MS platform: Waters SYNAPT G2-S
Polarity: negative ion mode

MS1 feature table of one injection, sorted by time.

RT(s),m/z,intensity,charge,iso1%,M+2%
282,309.030,4.2e2,-,-,-
282,135.045,4.0e2,-,-,-
282,525.270,3.9e2,-,-,-
282,251.128,3.8e2,-,-,-
282,385.113,3.2e2,-,-,-
282,360.148,2.7e2,-,-,-
283,361.151,3.6e3,1,14,-
283,387.202,3.4e3,1,20,-
283,199.097,1.4e3,1,15,-
283,389.145,1.4e3,-,-,-
283,184.097,1.1e3,-,-,-
283,365.019,9.3e2,1,15,-
283,238.107,6.6e2,-,-,-
283,391.072,4.9e2,-,-,-
283,350.999,2.5e2,-,-,-
284,383.172,1.8e3,-,-,-
284,279.134,5.5e2,-,-,-
284,972.434,4.2e2,-,-,-
284,253.051,4.2e2,-,-,-
284,375.167,3.3e2,-,-,-
285,198.113,2.2e3,1,9,-
285,265.144,1.4e3,-,-,-
285,363.166,1.2e3,1,25,-
285,405.178,6.5e2,1,21,-
285,169.123,3.8e2,-,-,-
285,213.114,3.2e2,-,-,-
285,333.134,3.0e2,-,-,-
286,385.187,2.4e3,1,23,-
286,447.130,1.7e3,-,-,-
286,361.186,1.7e3,1,11,-
286,271.156,6.1e2,-,-,-
286,381.014,4.6e2,-,-,-
286,463.186,3.1e2,-,-,-
288,377.198,3.5e3,1,23,-
288,475.089,8.4e2,1,43,-
288,253.144,5.0e2,-,-,-
288,477.142,3.6e2,-,-,-
288,431.229,3.5e2,-,-,-
288,329.028,3.3e2,-,-,-
288,579.115,2.8e2,-,-,-
288,453.176,2.4e2,-,-,-
289,347.171,3.1e3,1,18,-
289,359.118,1.1e3,1,25,-
289,343.086,7.4e2,-,-,-
289,315.182,3.6e2,-,-,-
289,316.124,3.2e2,-,-,-
289,255.160,3.0e2,-,-,-
289,461.240,2.5e2,-,-,-
290,321.156,9.9e2,1,16,-
290,267.161,8.6e2,-,-,-
290,347.207,8.6e2,-,-,-
290,473.146,6.0e2,-,-,-
290,461.109,4.8e2,-,-,-
290,421.155,3.8e2,-,-,-
290,515.119,2.5e2,-,-,-
291,284.150,8.5e2,-,-,-
291,560.308,8.4e2,-,-,-
291,493.136,6.0e2,1,40,-
291,393.161,5.0e2,-,-,-
291,201.113,4.9e2,-,-,-
291,332.062,3.2e2,-,-,-
292,457.146,2.4e3,-,-,-
292,433.208,2.2e3,1,25,-
292,638.269,1.3e3,-,-,-
292,395.169,1.3e3,1,19,-
292,210.077,1.2e3,-,-,-
292,785.337,1.2e3,-,-,-
292,353.034,1.2e3,-,-,-
292,439.163,1.1e3,1,29,-
292,411.167,9.9e2,-,-,-
292,242.140,9.7e2,-,-,-
292,179.055,9.1e2,-,-,-
292,409.163,8.5e2,-,-,-
292,119.035,7.5e2,-,-,-
292,509.160,6.9e2,-,-,-
292,503.148,5.9e2,-,-,-
292,391.197,5.6e2,-,-,-
292,473.112,5.4e2,-,-,-
292,516.089,5.2e2,-,-,-
292,101.024,4.6e2,-,-,-
292,837.353,4.5e2,-,-,-
292,472.104,4.0e2,-,-,-
292,831.335,3.9e2,-,-,-
292,161.045,3.3e2,-,-,-
292,162.022,3.0e2,-,-,-
293,425.181,3.5e3,1,23,13
293,323.161,1.4e3,1,17,-
293,431.146,4.9e2,-,-,-
293,513.236,3.9e2,-,-,-
293,169.087,2.8e2,-,-,-
294,515.087,1.9e3,1,25,-
294,405.213,3.2e2,-,-,-
294,474.121,3.0e2,-,-,-
294,207.103,2.4e2,-,-,-
295,219.139,8.7e2,-,-,-
295,331.117,8.5e2,1,29,-
295,247.061,4.6e2,-,-,-
295,355.140,4.4e2,-,-,-
295,351.002,3.6e2,-,-,-
295,299.058,3.2e2,-,-,-
295,354.038,3.1e2,-,-,-
295,229.145,2.7e2,-,-,-
295,329.031,2.6e2,-,-,-
296,240.124,3.9e3,1,14,-
296,243.124,3.6e3,1,13,-
296,273.171,2.7e3,-,-,-
296,389.126,7.7e2,-,-,-
296,204.066,6.4e2,-,-,-
296,199.135,4.9e2,-,-,-
296,204.116,3.4e2,-,-,-
296,857.183,3.3e2,-,-,-
296,204.982,2.5e2,-,-,-
297,361.151,2.8e3,-,-,-
297,444.189,1.1e3,-,-,-
297,283.050,1.0e3,-,-,-
297,429.212,9.7e2,1,34,-
297,288.128,8.9e2,-,-,-
297,265.106,6.1e2,-,-,-
297,237.053,5.7e2,-,-,-
297,371.134,4.9e2,-,-,-
297,123.044,4.7e2,-,-,-
297,385.150,3.3e2,-,-,-
297,369.158,3.3e2,-,-,-
297,160.076,3.3e2,-,-,-
297,399.167,2.5e2,-,-,-
299,221.079,3.5e3,1,9,-
299,223.061,3.2e3,-,-,-
299,199.097,3.1e3,-,-,-
299,391.105,9.9e2,-,-,-
299,221.118,8.9e2,-,-,-
299,179.071,7.7e2,-,-,-
299,245.043,7.2e2,-,-,-
299,417.213,6.1e2,1,19,-
299,203.069,5.9e2,-,-,-
299,135.080,5.6e2,-,-,-
299,455.191,3.7e2,-,-,-
299,137.097,3.3e2,-,-,-
299,237.113,2.9e2,-,-,-
300,268.156,3.0e3,-,-,-
300,385.187,2.6e3,-,-,-
300,441.178,1.2e3,-,-,-
300,381.228,9.3e2,-,-,-
300,207.012,4.6e2,-,-,-
300,363.204,3.8e2,-,-,-
300,759.255,3.7e2,-,-,-
300,369.119,2.6e2,-,-,-
301,215.108,3.6e3,1,16,-
301,327.085,1.6e3,-,-,-
301,483.105,1.2e3,1,15,-
301,203.002,7.7e2,-,-,-
301,270.050,3.7e2,-,-,-
301,305.063,3.6e2,-,-,-
301,571.205,3.5e2,-,-,-
301,607.132,3.3e2,1,43,-
301,435.222,3.0e2,-,-,-
301,299.151,2.6e2,-,-,-
302,409.149,1.4e3,-,-,-
302,456.159,1.2e3,1,25,-
302,227.107,1.2e3,-,-,-
302,245.119,1.1e3,-,-,-
302,457.079,1.0e3,-,-,-
302,505.087,6.0e2,-,-,-
302,359.172,5.9e2,-,-,-
302,393.159,5.6e2,-,-,-
302,495.188,4.0e2,-,-,-
302,425.146,3.6e2,-,-,-
302,543.046,3.1e2,-,-,-
303,284.151,2.3e3,-,-,-
303,347.187,7.1e2,-,-,-
303,286.166,6.4e2,-,-,-
303,269.139,5.3e2,-,-,-
303,276.088,4.5e2,-,-,-
303,219.064,4.2e2,-,-,-
303,215.001,4.1e2,-,-,-
303,285.134,3.5e2,-,-,-
304,256.155,4.1e3,1,20,-
304,197.081,9.5e2,-,-,-
304,525.272,6.9e2,-,-,-
304,262.112,4.4e2,-,-,-
304,474.086,3.9e2,-,-,-
304,345.118,2.6e2,-,-,-
304,526.041,2.4e2,-,-,-
305,323.137,1.4e3,-,-,-
305,174.956,1.3e3,-,-,-
305,288.182,9.1e2,-,-,-
305,461.074,7.4e2,1,30,-
305,373.097,7.0e2,-,-,-
305,324.140,6.8e2,-,-,-
305,153.092,4.4e2,-,-,-
305,206.082,4.3e2,-,-,-
305,387.111,4.0e2,-,-,-
305,458.082,2.8e2,-,-,-
306,347.208,8.6e2,-,-,-
306,521.133,6.2e2,-,-,-
306,427.199,6.2e2,-,-,-
306,425.182,4.1e2,-,-,-
306,185.071,3.8e2,-,-,-
306,229.062,3.3e2,-,-,-
306,403.159,3.2e2,-,-,-
306,407.193,2.8e2,-,-,-
306,553.191,2.7e2,-,-,-
307,379.144,2.9e3,1,15,16
307,269.046,1.9e3,-,-,-
307,201.113,7.0e2,-,-,-
307,787.268,6.9e2,-,-,-
307,1022.961,6.1e2,-,-,-
307,306.135,6.1e2,-,-,-
307,273.170,6.1e2,-,-,-
307,116.035,3.6e2,-,-,-
307,503.157,3.3e2,-,-,-
307,333.132,3.0e2,-,-,-
307,457.158,2.9e2,-,-,-
307,447.129,2.8e2,-,-,-
307,197.118,2.4e2,-,-,-
308,265.145,2.1e3,-,-,-
308,718.401,6.2e2,2,63,-
308,289.165,5.2e2,-,-,-
308,162.023,5.0e2,-,-,-
308,376.142,3.1e2,-,-,-
308,245.140,2.9e2,-,-,-
308,333.154,2.8e2,-,-,-
308,295.129,2.7e2,-,-,-
310,361.188,1.1e3,1,17,-
310,350.006,1.0e3,-,-,-
310,279.083,5.2e2,-,-,-
310,305.062,5.1e2,-,-,-
310,236.093,5.0e2,-,-,-
310,271.116,4.7e2,-,-,-
311,199.097,2.1e3,-,-,-
311,451.160,1.6e3,1,20,-
311,448.219,1.1e3,1,22,-
311,221.079,9.8e2,-,-,-
311,193.036,9.1e2,-,-,-
311,240.124,6.6e2,-,-,-
311,157.123,4.7e2,-,-,-
311,477.141,4.6e2,-,-,-
311,350.998,3.8e2,-,-,-
311,503.122,3.1e2,-,-,-
312,483.179,3.7e3,1,35,-
312,155.108,1.9e3,-,-,-
312,1023.457,5.5e2,2,81,-
312,520.186,3.6e2,-,-,-
312,767.353,2.8e2,-,-,-
312,442.168,2.7e2,-,-,-
313,157.087,9.9e2,-,-,-
313,443.193,8.0e2,-,-,-
313,440.170,5.1e2,-,-,-
313,375.169,4.3e2,-,-,-
313,295.156,3.5e2,-,-,-
313,579.119,2.6e2,-,-,-
314,391.198,2.1e3,1,19,-
314,320.154,1.3e3,-,-,-
314,200.129,8.8e2,-,-,-
314,196.097,4.8e2,-,-,-
314,395.176,3.4e2,-,-,-
314,371.170,3.4e2,1,32,-
314,146.961,3.2e2,-,-,-
314,130.087,2.6e2,-,-,-
315,334.133,9.1e2,-,-,-
315,429.214,6.2e2,1,44,-
315,411.165,2.5e2,-,-,-
315,389.183,2.5e2,-,-,-
315,352.138,2.4e2,-,-,-
316,284.151,2.2e3,1,17,-
316,355.140,2.2e3,1,26,-
316,373.187,1.3e3,-,-,-
316,435.225,1.1e3,-,-,-
316,824.492,5.9e2,-,-,-
316,385.189,4.3e2,-,-,-
316,411.170,2.9e2,-,-,-
316,1069.971,2.8e2,-,-,-
316,245.013,2.8e2,-,-,-
316,399.169,2.6e2,-,-,-
317,475.089,7.9e2,1,27,-
317,130.966,5.7e2,-,-,-
317,495.130,5.6e2,-,-,-
317,493.135,5.1e2,1,39,-
317,283.156,3.8e2,-,-,-
317,297.171,3.1e2,-,-,-
318,473.146,4.5e3,1,24,-
318,1058.477,1.8e3,2,116,-
318,245.140,1.2e3,1,19,-
318,282.135,5.2e2,-,-,-
318,299.187,4.4e2,-,-,-
318,286.164,2.5e2,-,-,-
319,339.109,1.1e3,1,26,-
319,270.134,9.1e2,-,-,-
319,256.156,6.5e2,-,-,-
319,459.224,6.0e2,1,21,-
319,329.028,3.7e2,-,-,-
319,243.125,2.5e2,-,-,-
320,266.140,2.5e3,1,18,-
320,263.129,1.1e3,-,-,-
320,345.156,2.9e2,-,-,-
320,347.189,2.6e2,-,-,-
320,385.176,2.4e2,-,-,-
322,557.137,8.7e2,-,-,-
322,259.097,8.4e2,-,-,-
322,254.101,7.2e2,-,-,-
322,199.134,2.5e2,-,-,-
323,433.115,1.6e3,-,-,-
323,157.122,4.8e2,-,-,-
323,658.211,3.8e2,-,-,-
323,155.024,2.5e2,-,-,-
323,361.186,2.5e2,-,-,-
324,471.092,3.4e3,1,26,-
324,473.074,3.2e3,1,21,-
324,547.076,8.5e2,1,27,-
324,191.145,6.3e2,-,-,-
324,487.064,5.2e2,-,-,-
324,463.256,3.5e2,-,-,-
324,357.120,3.0e2,-,-,-
325,253.145,9.7e2,-,-,-
325,495.056,6.4e2,-,-,-
325,234.974,5.6e2,-,-,-
325,323.197,5.6e2,-,-,-
325,533.061,4.9e2,-,-,-
325,299.056,4.3e2,-,-,-
325,598.125,2.6e2,-,-,-
326,201.113,2.5e3,1,10,-
326,297.040,1.3e3,-,-,-
326,255.057,1.3e3,-,-,-
326,243.123,1.1e3,-,-,-
326,298.043,4.5e2,-,-,-
326,225.054,3.7e2,-,-,-
327,199.098,4.5e3,1,12,-
327,221.080,3.8e3,1,11,-
327,439.162,2.7e3,1,22,-
327,283.051,1.0e3,-,-,-
327,260.096,9.3e2,-,-,-
327,311.150,9.1e2,-,-,-
327,237.054,6.7e2,-,-,-
327,461.143,4.8e2,-,-,-
327,265.105,3.3e2,-,-,-
327,137.097,3.1e2,-,-,-
327,319.048,2.8e2,-,-,-
327,211.097,2.5e2,-,-,-
328,473.146,3.2e3,1,22,10
328,175.024,1.6e3,-,-,-
328,135.008,1.4e3,-,-,-
328,113.024,1.2e3,-,-,-
328,280.119,6.2e2,-,-,-
328,375.182,3.8e2,-,-,-
328,401.147,3.5e2,-,-,-
328,423.169,2.9e2,-,-,-
328,547.018,2.9e2,-,-,-
329,410.128,3.6e3,1,28,-
329,527.085,9.1e2,-,-,-
329,439.068,7.8e2,-,-,-
329,149.024,4.5e2,-,-,-
329,285.172,4.0e2,-,-,-
329,360.112,3.2e2,-,-,-
330,377.183,4.7e2,-,-,-
330,478.114,4.4e2,-,-,-
330,399.166,2.9e2,-,-,-
331,557.135,1.1e3,1,34,-
331,336.026,9.1e2,-,-,-
331,273.170,6.5e2,-,-,-
331,260.990,5.3e2,-,-,-
331,258.992,4.4e2,-,-,-
331,265.108,2.9e2,-,-,-
331,475.124,2.9e2,-,-,-
332,260.098,5.6e2,-,-,-
332,405.178,3.2e2,-,-,-
334,109.029,2.4e3,-,-,-
334,270.134,7.3e2,-,-,-
334,259.098,6.7e2,-,-,-
334,1043.977,4.0e2,-,-,-
334,1187.556,3.5e2,-,-,-
334,459.234,3.0e2,-,-,-
334,696.182,2.9e2,-,-,-
334,857.185,2.9e2,-,-,-
334,479.116,2.6e2,-,-,-
334,271.062,2.6e2,-,-,-
335,242.140,2.4e3,-,-,-
335,116.035,1.1e3,-,-,-
335,262.111,4.2e2,-,-,-
335,421.162,3.1e2,-,-,-
335,371.209,2.5e2,-,-,-
336,196.098,1.9e3,-,-,-
336,453.176,9.2e2,-,-,-
336,413.183,6.3e2,-,-,-
336,345.157,5.6e2,-,-,-
336,301.072,4.6e2,-,-,-
336,196.051,4.3e2,-,-,-
336,400.996,4.2e2,-,-,-
337,459.094,1.3e3,-,-,-
337,447.131,9.7e2,-,-,-
337,689.005,9.3e2,1,46,-
337,477.142,8.3e2,-,-,-
337,695.178,8.0e2,-,-,-
337,285.077,6.8e2,-,-,-
337,541.068,3.4e2,-,-,-
337,187.097,3.2e2,-,-,-
337,271.154,2.9e2,-,-,-
338,245.140,1.8e3,-,-,-
338,252.042,1.0e3,-,-,-
338,223.040,9.1e2,-,-,-
338,511.087,8.8e2,-,-,-
338,299.187,7.6e2,-,-,-
